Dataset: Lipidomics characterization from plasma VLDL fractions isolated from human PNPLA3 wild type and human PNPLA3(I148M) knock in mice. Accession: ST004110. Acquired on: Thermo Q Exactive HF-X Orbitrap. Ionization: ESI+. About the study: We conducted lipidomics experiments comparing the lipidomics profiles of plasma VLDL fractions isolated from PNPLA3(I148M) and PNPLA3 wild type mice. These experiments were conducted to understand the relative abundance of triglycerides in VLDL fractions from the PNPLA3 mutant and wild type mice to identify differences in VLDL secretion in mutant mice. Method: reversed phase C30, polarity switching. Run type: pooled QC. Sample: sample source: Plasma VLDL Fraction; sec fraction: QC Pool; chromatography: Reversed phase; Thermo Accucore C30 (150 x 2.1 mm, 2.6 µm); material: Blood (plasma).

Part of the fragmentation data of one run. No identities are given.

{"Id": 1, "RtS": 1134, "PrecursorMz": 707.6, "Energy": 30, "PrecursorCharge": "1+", "peak_list": [[224.9, 100], [58.3, 45], [333.2, 42], [77.4, 42], [65.6, 41], [332.9, 41], [63.0, 39], [199.3, 39], [62.9, 39], [65.5, 38], [672.0, 38], [350.3, 38], [68.2, 37], [74.2, 37], [62.9, 37], [304.2, 36], [242.1, 36], [68.2, 35], [58.1, 34], [88.5, 34], [78.4, 33]]}

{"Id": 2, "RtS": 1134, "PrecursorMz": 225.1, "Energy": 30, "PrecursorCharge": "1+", "peak_list": [[167.8, 100], [81.8, 91], [62.9, 87], [62.9, 83], [86.5, 82], [172.7, 81], [115.3, 80], [163.2, 78], [118.3, 76], [121.3, 75], [171.3, 74], [58.2, 73], [58.2, 73]]}

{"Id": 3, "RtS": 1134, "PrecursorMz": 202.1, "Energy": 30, "peak_list": [[68.1, 100], [68.1, 96], [62.9, 91], [102.8, 90], [68.1, 90], [84.4, 88], [115.3, 86], [62.8, 84], [171.7, 84], [96.6, 82], [105.2, 82], [79.4, 77], [94.7, 77], [74.0, 76], [97.1, 75], [57.0, 70], [80.7, 69]]}

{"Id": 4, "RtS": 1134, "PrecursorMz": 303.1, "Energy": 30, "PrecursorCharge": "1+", "peak_list": [[223.3, 100], [301.5, 54], [68.7, 44], [78.0, 40], [66.0, 37], [63.4, 36], [86.9, 36], [71.6, 35], [131.4, 35], [124.9, 35], [77.5, 35], [178.8, 34], [171.4, 34], [223.2, 34], [151.5, 33], [77.9, 33], [68.7, 33], [187.9, 33], [174.3, 32], [65.9, 32], [66.0, 32], [115.8, 31]]}

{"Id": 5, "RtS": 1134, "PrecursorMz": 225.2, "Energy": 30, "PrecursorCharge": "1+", "peak_list": [[222.9, 100], [102.1, 31], [80.8, 27], [159.9, 27], [200.9, 26], [68.2, 26], [65.5, 25], [71.1, 25], [222.9, 24], [63.0, 23], [132.7, 23], [154.1, 23], [170.3, 23], [77.4, 22], [216.8, 22], [61.4, 22], [71.1, 22], [192.6, 21], [133.1, 21], [101.0, 20], [50.4, 20], [60.6, 20]]}

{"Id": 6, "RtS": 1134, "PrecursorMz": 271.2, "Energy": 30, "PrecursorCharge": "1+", "peak_list": [[224.1, 100], [224.0, 77], [123.5, 56], [251.6, 56], [68.1, 50], [88.1, 46], [68.1, 45], [65.3, 45], [203.0, 44], [57.8, 43], [150.2, 43], [100.3, 43], [177.5, 41], [119.3, 41]]}

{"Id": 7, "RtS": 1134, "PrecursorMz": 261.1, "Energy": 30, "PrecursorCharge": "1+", "peak_list": [[221.1, 100], [74.1, 21], [62.9, 20], [163.3, 19], [64.3, 19], [85.8, 17], [57.7, 17], [80.8, 16], [145.3, 16], [67.7, 15], [68.1, 15]]}

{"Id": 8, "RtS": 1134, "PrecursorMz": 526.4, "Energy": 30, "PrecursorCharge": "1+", "peak_list": [[221.1, 100], [301.5, 26], [221.1, 20], [102.1, 18], [160.6, 17], [273.3, 17], [335.0, 17], [63.5, 17], [66.1, 16], [404.0, 16], [61.4, 16], [241.1, 16], [201.7, 15], [319.1, 15], [474.3, 15], [293.2, 15], [166.1, 15], [65.9, 15], [112.5, 14], [275.8, 14], [53.9, 14], [319.2, 14]]}

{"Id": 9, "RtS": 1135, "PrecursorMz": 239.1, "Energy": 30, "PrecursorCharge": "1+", "peak_list": [[63.0, 100], [221.6, 94], [149.3, 87], [147.2, 78], [63.1, 77], [102.0, 71], [65.5, 69], [85.9, 69], [166.8, 67], [63.4, 66], [198.3, 64], [94.3, 62], [68.3, 60], [90.4, 56], [50.1, 55]]}

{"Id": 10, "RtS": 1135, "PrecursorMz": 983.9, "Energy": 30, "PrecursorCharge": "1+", "peak_list": [[221.9, 100], [301.5, 29], [71.1, 25], [68.2, 25], [483.4, 21], [74.2, 21], [73.8, 21], [95.5, 20], [150.5, 20], [95.9, 20], [71.1, 20], [76.4, 19], [209.4, 19], [520.3, 19], [183.7, 19], [68.2, 18], [74.4, 18], [110.5, 18], [269.1, 17], [77.3, 17], [368.8, 17], [178.1, 17]]}

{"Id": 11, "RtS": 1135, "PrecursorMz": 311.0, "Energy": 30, "peak_list": [[220.7, 100], [301.5, 21], [65.6, 16], [89.1, 15], [98.7, 14], [51.4, 14], [110.3, 14], [69.7, 14], [71.0, 14], [63.0, 13], [53.1, 13], [103.0, 13], [62.4, 13], [80.8, 13], [85.3, 13], [53.2, 12], [109.5, 12], [56.7, 12], [50.2, 11], [51.4, 11]]}

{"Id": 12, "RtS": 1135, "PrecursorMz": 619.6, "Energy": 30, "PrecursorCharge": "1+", "peak_list": [[220.7, 100], [301.5, 23], [93.8, 17], [577.4, 17], [285.2, 16], [68.8, 16], [174.6, 15], [524.8, 14], [157.8, 14], [100.3, 14], [135.0, 14], [168.4, 14], [133.2, 14], [75.1, 13], [196.0, 13], [125.6, 13], [105.5, 12], [78.9, 12]]}

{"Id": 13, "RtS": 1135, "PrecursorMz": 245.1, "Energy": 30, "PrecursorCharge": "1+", "peak_list": [[222.4, 100], [77.4, 29], [65.5, 28], [71.0, 28], [117.2, 27], [51.6, 24], [160.8, 24], [68.2, 24], [75.4, 24], [60.6, 24], [191.3, 23], [68.2, 23], [71.1, 23], [146.6, 23], [80.2, 23], [124.2, 23], [77.9, 22], [92.9, 22], [52.6, 22], [102.1, 22], [187.4, 22], [74.1, 21]]}

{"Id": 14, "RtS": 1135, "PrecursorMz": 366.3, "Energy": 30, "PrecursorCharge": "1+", "peak_list": [[68.1, 100], [68.1, 99], [225.2, 88], [92.7, 80], [65.4, 78], [68.1, 73], [70.9, 72], [62.9, 69], [71.0, 67], [113.2, 66], [71.0, 66], [89.1, 65], [76.7, 64], [291.8, 64], [105.9, 63], [164.7, 62], [100.1, 61], [65.4, 60], [56.1, 60], [92.7, 60], [89.7, 59], [71.0, 59]]}

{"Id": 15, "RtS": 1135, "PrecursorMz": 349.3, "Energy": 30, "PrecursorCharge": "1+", "peak_list": [[222.5, 100], [301.5, 37], [68.1, 28], [228.8, 28], [71.0, 25], [125.3, 25], [282.4, 24], [58.5, 24], [63.8, 23], [119.3, 23], [313.2, 21], [112.9, 21], [116.7, 21], [151.9, 21], [113.1, 20], [77.2, 19], [97.0, 19], [137.5, 19], [54.8, 18]]}

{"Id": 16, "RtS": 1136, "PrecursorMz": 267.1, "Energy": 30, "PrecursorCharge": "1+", "peak_list": [[225.3, 100], [225.3, 94], [150.5, 74], [188.8, 55], [73.4, 54], [67.6, 51], [89.2, 51], [168.9, 50], [109.6, 50], [222.6, 50], [71.8, 49], [64.9, 49], [51.8, 48], [87.7, 48], [63.6, 46], [70.4, 46], [70.3, 45], [62.4, 45], [151.0, 45], [67.9, 44], [70.3, 44], [80.0, 44]]}

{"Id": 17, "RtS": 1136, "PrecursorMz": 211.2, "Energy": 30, "peak_list": [[67.6, 100], [67.6, 88], [67.6, 87], [96.7, 77], [130.9, 74], [75.5, 73], [173.4, 70], [73.5, 70], [102.1, 69], [120.0, 68], [62.4, 67], [77.9, 62], [117.9, 61], [57.8, 61], [73.6, 60], [50.7, 55]]}

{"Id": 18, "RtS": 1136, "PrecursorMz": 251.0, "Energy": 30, "peak_list": [[225.2, 100], [76.7, 43], [53.2, 42], [184.9, 41], [213.5, 40], [73.5, 39], [80.2, 38], [67.6, 38], [56.1, 38], [67.6, 36], [64.9, 36], [184.9, 35], [97.1, 35], [70.5, 34], [67.6, 34], [67.6, 34], [67.6, 33], [61.2, 33], [76.6, 32], [79.8, 32], [66.3, 31], [65.0, 30]]}

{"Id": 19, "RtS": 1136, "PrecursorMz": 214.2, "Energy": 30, "peak_list": [[65.6, 100], [80.9, 85], [153.2, 76], [201.4, 72], [58.5, 71], [56.0, 70], [162.5, 70], [114.8, 69], [83.8, 67], [74.5, 66], [210.8, 66], [114.8, 66], [61.1, 64], [58.1, 57], [65.7, 56]]}

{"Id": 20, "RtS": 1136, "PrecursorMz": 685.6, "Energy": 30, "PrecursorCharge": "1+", "peak_list": [[221.9, 100], [221.9, 73], [301.5, 47], [171.3, 42], [239.6, 42], [65.5, 42], [68.2, 41], [261.2, 40], [74.1, 40], [68.2, 39], [56.0, 38], [91.0, 37], [250.4, 37], [97.3, 37], [70.9, 37], [411.4, 36], [254.1, 36], [328.3, 35], [301.5, 35], [68.1, 35], [218.0, 34], [85.8, 34]]}

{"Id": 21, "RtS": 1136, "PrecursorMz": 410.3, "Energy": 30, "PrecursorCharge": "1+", "peak_list": [[223.2, 100], [301.5, 62], [65.4, 59], [65.4, 59], [68.0, 57], [105.0, 55], [85.7, 49], [269.4, 48], [126.8, 48], [331.8, 47], [68.0, 46], [67.9, 46], [94.0, 46], [400.1, 46], [92.6, 46], [339.5, 45], [53.9, 44], [220.9, 44], [65.3, 44], [106.5, 42], [77.2, 42], [62.8, 40]]}

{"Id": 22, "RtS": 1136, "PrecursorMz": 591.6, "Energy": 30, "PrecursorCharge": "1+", "peak_list": [[301.5, 100], [68.1, 28], [77.4, 28], [557.6, 27], [63.0, 26], [63.0, 26], [99.4, 26], [366.6, 25], [558.9, 25], [64.1, 24], [318.0, 24], [65.6, 22], [63.0, 22], [149.4, 22], [97.9, 21], [58.8, 21]]}

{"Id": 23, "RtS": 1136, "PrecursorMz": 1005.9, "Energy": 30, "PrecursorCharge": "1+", "peak_list": [[301.5, 100], [961.1, 28], [352.8, 27], [682.7, 27], [748.3, 26], [78.0, 25], [158.3, 24], [127.4, 24], [321.6, 24], [77.9, 23], [134.9, 23], [216.2, 22], [134.9, 21], [89.3, 21], [99.5, 19]]}

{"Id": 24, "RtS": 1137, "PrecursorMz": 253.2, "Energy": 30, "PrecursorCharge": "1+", "peak_list": [[225.4, 100], [225.6, 47], [85.1, 45], [74.3, 44], [100.8, 42], [71.5, 42], [230.7, 41], [163.6, 40], [74.5, 39], [53.2, 39], [138.1, 39], [65.4, 38], [175.4, 37], [51.2, 37], [61.9, 35], [62.9, 35]]}

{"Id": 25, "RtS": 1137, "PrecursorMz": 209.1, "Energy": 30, "peak_list": [[105.2, 100], [62.9, 91], [198.9, 90], [71.1, 89], [77.2, 87], [106.9, 86], [102.2, 86], [68.5, 85], [54.9, 78], [55.9, 75]]}

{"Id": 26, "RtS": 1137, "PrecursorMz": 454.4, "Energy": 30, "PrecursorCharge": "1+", "peak_list": [[221.5, 100], [301.5, 27], [408.5, 21], [56.9, 21], [68.8, 20], [111.2, 20], [227.9, 20], [289.0, 19], [132.9, 19], [80.3, 19], [63.4, 19], [75.9, 19], [228.6, 18], [148.0, 18], [69.4, 18], [78.1, 18], [63.4, 17], [52.1, 17], [66.1, 17], [70.5, 16], [53.2, 16]]}

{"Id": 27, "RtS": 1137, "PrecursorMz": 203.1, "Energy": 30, "peak_list": [[71.1, 100], [74.2, 100], [68.2, 99], [132.6, 88], [65.7, 87], [74.2, 87], [68.1, 87], [92.9, 82], [56.8, 78], [57.1, 77], [56.6, 76], [93.9, 73], [177.1, 73], [142.4, 73], [55.3, 73], [65.4, 72], [87.9, 71], [70.5, 68], [65.5, 67]]}

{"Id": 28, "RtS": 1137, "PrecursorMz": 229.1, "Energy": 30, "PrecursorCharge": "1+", "peak_list": [[225.3, 100], [102.1, 74], [65.3, 70], [68.1, 69], [225.3, 65], [115.3, 62], [70.8, 60], [104.3, 59], [91.1, 59], [165.0, 55], [145.7, 54], [115.3, 53], [86.5, 52], [65.2, 50], [56.5, 50], [65.4, 49], [178.8, 48], [153.0, 48], [64.4, 47], [54.1, 45], [58.1, 45], [62.9, 44]]}

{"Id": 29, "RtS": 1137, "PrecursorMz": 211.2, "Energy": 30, "peak_list": [[63.4, 100], [74.6, 98], [63.4, 91], [187.0, 88], [62.9, 88], [147.7, 88], [156.1, 83], [74.7, 77], [53.1, 76], [183.4, 75], [76.0, 75], [82.5, 75], [77.9, 75], [119.5, 75], [65.9, 74], [65.9, 72], [93.5, 72], [98.3, 71], [74.6, 68], [187.1, 68], [75.0, 68], [89.0, 67]]}

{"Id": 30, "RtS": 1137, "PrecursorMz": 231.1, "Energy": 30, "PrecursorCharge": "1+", "peak_list": [[223.0, 100], [223.0, 99], [62.8, 49], [102.3, 48], [214.2, 46], [55.6, 44], [65.5, 44], [187.0, 42], [68.2, 41], [74.2, 41], [90.9, 41], [68.2, 39], [65.3, 38], [62.3, 38], [54.7, 37]]}

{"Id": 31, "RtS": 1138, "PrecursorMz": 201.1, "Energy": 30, "peak_list": [[183.0, 100], [136.8, 96], [70.2, 92], [80.6, 92], [62.8, 89], [170.9, 88], [62.9, 87], [121.3, 87], [65.3, 86], [65.3, 85], [186.4, 84], [102.3, 83], [93.9, 82], [119.4, 82], [110.4, 81], [79.9, 80], [129.2, 79], [110.3, 78], [89.3, 77], [65.3, 73]]}

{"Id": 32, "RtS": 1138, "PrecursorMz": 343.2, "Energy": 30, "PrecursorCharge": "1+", "peak_list": [[222.7, 100], [222.7, 28], [301.5, 28], [202.9, 26], [57.5, 26], [198.4, 24], [101.2, 23], [63.4, 23], [68.7, 23], [52.5, 23], [137.5, 23], [258.9, 23], [74.5, 23], [63.4, 23], [142.5, 23], [289.9, 22], [108.3, 22], [176.3, 22], [71.6, 22], [94.9, 21], [65.0, 20]]}

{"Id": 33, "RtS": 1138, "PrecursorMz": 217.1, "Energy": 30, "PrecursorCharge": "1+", "peak_list": [[63.0, 100], [81.0, 97], [65.5, 94], [56.9, 93], [181.2, 92], [88.7, 91], [55.0, 88], [63.1, 83], [84.6, 83], [55.9, 81], [63.2, 80], [68.3, 79], [178.9, 79], [77.5, 78], [74.8, 76], [100.3, 76], [74.2, 75]]}

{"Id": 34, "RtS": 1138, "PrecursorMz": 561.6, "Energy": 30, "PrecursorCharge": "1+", "peak_list": [[301.5, 100], [62.9, 57], [301.5, 55], [77.3, 55], [158.6, 48], [62.8, 47], [182.0, 44], [252.3, 44], [320.8, 43], [396.7, 43], [71.0, 42], [170.9, 41], [50.6, 40], [160.8, 40], [65.4, 39], [74.1, 39], [118.2, 39], [51.7, 39], [66.5, 38], [60.9, 37], [52.6, 36]]}

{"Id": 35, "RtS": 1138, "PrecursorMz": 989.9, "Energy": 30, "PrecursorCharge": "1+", "peak_list": [[301.5, 100], [301.5, 95], [954.2, 65], [104.2, 48], [582.8, 47], [117.4, 47], [102.8, 46], [450.4, 46], [407.7, 46], [190.5, 46], [181.7, 45], [88.5, 45], [132.5, 44], [95.7, 44], [302.0, 44], [85.9, 44], [279.5, 44], [105.2, 44], [95.2, 43], [85.6, 43]]}

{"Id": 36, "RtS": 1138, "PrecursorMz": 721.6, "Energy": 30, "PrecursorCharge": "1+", "peak_list": [[301.5, 100], [439.8, 41], [108.3, 38], [596.8, 36], [88.8, 36], [65.9, 34], [507.2, 34], [282.9, 34], [571.6, 33], [98.0, 32], [93.7, 32], [392.7, 32], [234.1, 31], [68.4, 31], [74.6, 31], [94.8, 30], [66.0, 30], [129.4, 29], [179.4, 29], [93.6, 28], [75.5, 28], [74.2, 27]]}

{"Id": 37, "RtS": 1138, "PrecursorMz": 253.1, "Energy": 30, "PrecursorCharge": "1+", "peak_list": [[222.6, 100], [222.6, 46], [68.2, 34], [115.3, 31], [62.9, 31], [68.3, 31], [126.1, 31], [56.8, 29], [63.0, 29], [81.5, 29], [86.0, 29], [68.3, 29], [83.9, 29], [68.2, 29], [165.9, 28], [88.5, 28], [56.3, 26], [52.7, 26], [68.2, 26], [228.5, 26], [146.1, 26], [102.1, 26]]}

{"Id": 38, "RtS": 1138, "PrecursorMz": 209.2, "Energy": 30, "peak_list": [[71.1, 100], [68.2, 96], [77.4, 92], [65.5, 90], [65.5, 86], [129.2, 85], [68.0, 83], [65.5, 81], [79.3, 79], [65.4, 79], [105.7, 76], [158.6, 76], [62.8, 72], [50.8, 72], [50.4, 66]]}

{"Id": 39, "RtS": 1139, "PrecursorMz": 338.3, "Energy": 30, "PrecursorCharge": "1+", "peak_list": [[222.7, 100], [222.7, 73], [78.0, 47], [301.5, 43], [74.7, 41], [63.4, 40], [209.1, 36], [74.8, 34], [84.3, 34], [74.7, 33], [81.6, 32], [78.4, 32], [235.1, 31], [247.4, 31], [69.8, 30]]}

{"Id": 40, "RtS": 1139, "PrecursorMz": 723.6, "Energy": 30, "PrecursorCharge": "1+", "peak_list": [[221.8, 100], [301.5, 23], [63.0, 20], [77.5, 19], [71.2, 19], [63.0, 18], [294.8, 18], [424.8, 17], [68.3, 17], [71.1, 17], [65.7, 17], [84.7, 17], [99.7, 17], [74.1, 16], [63.1, 16], [68.3, 16], [70.9, 16], [146.5, 16], [65.7, 16], [60.3, 15]]}

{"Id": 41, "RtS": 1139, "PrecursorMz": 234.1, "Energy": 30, "peak_list": [[224.3, 100], [224.3, 84], [93.0, 59], [62.9, 58], [85.4, 57], [89.5, 52], [206.7, 51], [99.0, 47], [208.3, 46], [156.6, 45], [62.6, 44], [90.3, 44], [212.0, 43]]}

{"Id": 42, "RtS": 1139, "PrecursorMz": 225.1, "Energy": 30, "peak_list": [[224.9, 100], [224.9, 73], [66.0, 73], [115.3, 59], [93.5, 56], [142.8, 55], [114.3, 54], [79.8, 53], [114.3, 53], [109.5, 52], [126.7, 52], [74.6, 51], [168.6, 49]]}

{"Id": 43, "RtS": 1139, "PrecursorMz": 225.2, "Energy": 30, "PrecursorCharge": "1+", "peak_list": [[97.2, 100], [213.3, 91], [68.0, 89], [65.5, 83], [96.0, 83], [99.5, 81], [67.9, 80], [68.9, 79], [67.5, 78], [136.3, 78], [115.3, 78], [107.7, 77], [60.4, 76], [65.3, 76], [55.2, 73], [83.3, 71], [58.1, 71], [74.1, 71], [62.8, 70], [135.2, 70], [77.3, 67]]}

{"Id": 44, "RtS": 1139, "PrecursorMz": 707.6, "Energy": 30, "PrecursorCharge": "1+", "peak_list": [[224.9, 100], [68.0, 60], [102.1, 58], [65.4, 58], [77.3, 56], [70.9, 56], [636.6, 52], [160.3, 51], [113.2, 50], [58.6, 48], [65.4, 46], [322.1, 46], [168.0, 45], [334.7, 44], [65.4, 44], [223.7, 44], [64.8, 44], [51.5, 41], [110.5, 41], [90.4, 40]]}

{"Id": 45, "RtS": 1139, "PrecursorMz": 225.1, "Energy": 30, "peak_list": [[59.4, 100], [65.4, 96], [60.4, 96], [156.0, 96], [196.2, 91], [120.4, 90], [190.4, 90], [56.9, 88], [79.5, 87], [92.5, 86], [184.8, 85], [67.5, 82], [60.3, 82], [51.3, 78], [66.0, 77]]}

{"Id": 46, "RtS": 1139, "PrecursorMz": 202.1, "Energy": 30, "peak_list": [[68.1, 100], [120.8, 94], [94.8, 94], [187.6, 90], [54.8, 88], [65.4, 87], [55.4, 87], [61.1, 86], [53.8, 86], [197.0, 85], [63.0, 83], [67.0, 83], [133.0, 82]]}

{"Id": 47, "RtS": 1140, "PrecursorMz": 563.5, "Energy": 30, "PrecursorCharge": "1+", "peak_list": [[220.9, 100], [220.9, 58], [301.5, 33], [301.5, 31], [63.5, 26], [132.7, 25], [63.5, 24], [66.1, 24], [107.8, 24], [326.2, 23], [179.4, 22], [66.1, 22], [120.7, 22], [304.3, 22], [81.6, 22], [93.6, 21], [53.6, 21], [161.6, 21], [215.1, 20], [68.8, 20], [62.9, 20], [168.2, 20]]}

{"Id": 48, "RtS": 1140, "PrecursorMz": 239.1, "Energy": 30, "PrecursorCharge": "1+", "peak_list": [[223.9, 100], [68.2, 81], [62.9, 72], [104.7, 66], [52.8, 64], [208.4, 63], [97.2, 60], [174.0, 59], [227.6, 59], [78.7, 58], [115.4, 58], [57.2, 58], [58.1, 57], [80.9, 57], [68.2, 56], [157.9, 56], [51.5, 55], [60.5, 54], [63.0, 54], [53.0, 49]]}

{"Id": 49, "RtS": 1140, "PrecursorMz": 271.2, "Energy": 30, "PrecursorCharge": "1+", "peak_list": [[222.9, 100], [102.1, 32], [74.0, 27], [74.1, 27], [68.2, 26], [141.6, 25], [245.7, 25], [168.6, 25], [157.4, 25], [178.9, 24], [71.1, 23], [136.7, 23], [68.2, 23], [160.2, 22], [65.4, 21], [84.6, 21], [65.4, 20], [107.6, 20]]}

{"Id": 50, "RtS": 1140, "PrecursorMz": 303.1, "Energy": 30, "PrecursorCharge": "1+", "peak_list": [[223.3, 100], [223.3, 56], [61.0, 44], [68.7, 39], [68.8, 38], [63.5, 37], [66.0, 37], [68.8, 36], [301.5, 35], [168.3, 34], [77.4, 32], [108.3, 32], [109.0, 32], [85.3, 32], [63.5, 31], [56.6, 31], [268.9, 31], [92.7, 31], [78.9, 30], [55.1, 30], [78.0, 30], [203.7, 30]]}

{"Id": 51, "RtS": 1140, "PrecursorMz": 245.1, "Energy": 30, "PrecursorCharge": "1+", "peak_list": [[65.5, 100], [197.6, 93], [241.0, 86], [113.4, 86], [63.0, 75], [54.3, 74], [53.1, 73], [60.2, 70], [66.4, 70]]}

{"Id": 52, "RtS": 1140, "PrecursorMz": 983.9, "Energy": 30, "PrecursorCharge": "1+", "peak_list": [[221.9, 100], [301.5, 37], [960.3, 21], [955.7, 21], [839.1, 21], [122.2, 20], [84.6, 20], [341.0, 19], [119.0, 19], [161.6, 18], [221.6, 18], [197.1, 18], [71.7, 18], [202.6, 18], [202.3, 17], [115.2, 16]]}

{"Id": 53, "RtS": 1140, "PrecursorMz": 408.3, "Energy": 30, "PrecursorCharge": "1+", "peak_list": [[224.1, 100], [62.8, 46], [185.7, 38], [63.4, 38], [301.5, 37], [65.4, 36], [254.4, 36], [178.0, 36], [375.9, 35], [338.4, 34], [161.3, 34], [399.0, 34], [85.3, 33], [95.1, 33], [88.5, 33], [65.4, 32], [97.1, 32], [68.2, 32], [84.4, 32], [57.0, 27]]}

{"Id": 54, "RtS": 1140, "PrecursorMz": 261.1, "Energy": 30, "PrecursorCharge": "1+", "peak_list": [[220.7, 100], [242.5, 12], [63.0, 12], [80.4, 12], [147.2, 12], [95.4, 12], [68.1, 12], [96.4, 11], [167.6, 11], [90.0, 11], [62.9, 11], [55.8, 11], [53.3, 11], [154.1, 11], [58.5, 11], [145.1, 11], [62.9, 10], [104.3, 9], [108.2, 9]]}

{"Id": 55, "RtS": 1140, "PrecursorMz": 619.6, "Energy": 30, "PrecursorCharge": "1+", "peak_list": [[220.7, 100], [301.5, 22], [301.5, 16], [189.4, 16], [63.6, 15], [58.7, 14], [432.9, 14], [68.8, 14], [75.6, 14], [143.9, 14], [130.5, 14], [68.9, 14], [92.2, 14], [166.3, 14], [222.6, 13], [157.8, 13], [78.7, 13], [71.7, 13], [452.8, 13], [422.7, 12], [85.7, 12], [68.8, 12]]}

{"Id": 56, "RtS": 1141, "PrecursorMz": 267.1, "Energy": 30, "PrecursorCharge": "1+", "peak_list": [[222.4, 100], [75.8, 24], [126.6, 23], [71.1, 22], [62.1, 22], [72.3, 22], [161.9, 22], [107.5, 21], [88.3, 21], [118.8, 20], [218.5, 20], [108.6, 20], [191.1, 20], [88.9, 19], [112.4, 19], [102.5, 18], [52.6, 18]]}

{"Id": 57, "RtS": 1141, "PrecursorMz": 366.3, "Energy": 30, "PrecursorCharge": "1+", "peak_list": [[225.2, 100], [68.2, 69], [197.9, 56], [65.5, 56], [88.6, 53], [101.3, 53], [242.4, 50], [180.9, 49], [323.5, 48], [83.9, 46], [54.4, 46], [53.9, 45], [156.3, 44], [77.2, 43], [88.2, 43], [52.3, 40]]}

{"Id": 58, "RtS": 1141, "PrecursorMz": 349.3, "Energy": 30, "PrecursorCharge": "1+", "peak_list": [[225.3, 100], [65.3, 57], [62.7, 53], [292.6, 53], [175.1, 52], [51.6, 52], [65.3, 50], [77.1, 49], [178.2, 48], [276.2, 46], [65.4, 46], [172.0, 46], [115.3, 46], [170.6, 45], [153.5, 44], [214.6, 44], [316.8, 43], [88.4, 43], [87.1, 43], [278.8, 43], [119.1, 41], [170.8, 41]]}

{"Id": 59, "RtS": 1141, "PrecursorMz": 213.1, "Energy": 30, "peak_list": [[151.4, 100], [71.5, 85], [63.4, 81], [71.5, 79], [126.9, 78], [61.0, 77], [74.6, 75], [103.9, 72], [118.5, 70], [60.0, 69], [68.6, 66], [63.3, 65], [137.3, 65], [52.2, 62]]}

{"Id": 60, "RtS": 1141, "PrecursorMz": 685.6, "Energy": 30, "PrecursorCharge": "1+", "peak_list": [[225.3, 100], [225.3, 76], [147.3, 65], [449.2, 62], [254.4, 59], [50.1, 58], [88.5, 57], [80.8, 56], [95.7, 56], [151.9, 55], [536.5, 55], [71.1, 54], [83.7, 54], [211.3, 53], [53.1, 52], [105.9, 52], [106.2, 51], [146.2, 51], [68.2, 51], [139.7, 50], [295.8, 50], [74.2, 50]]}
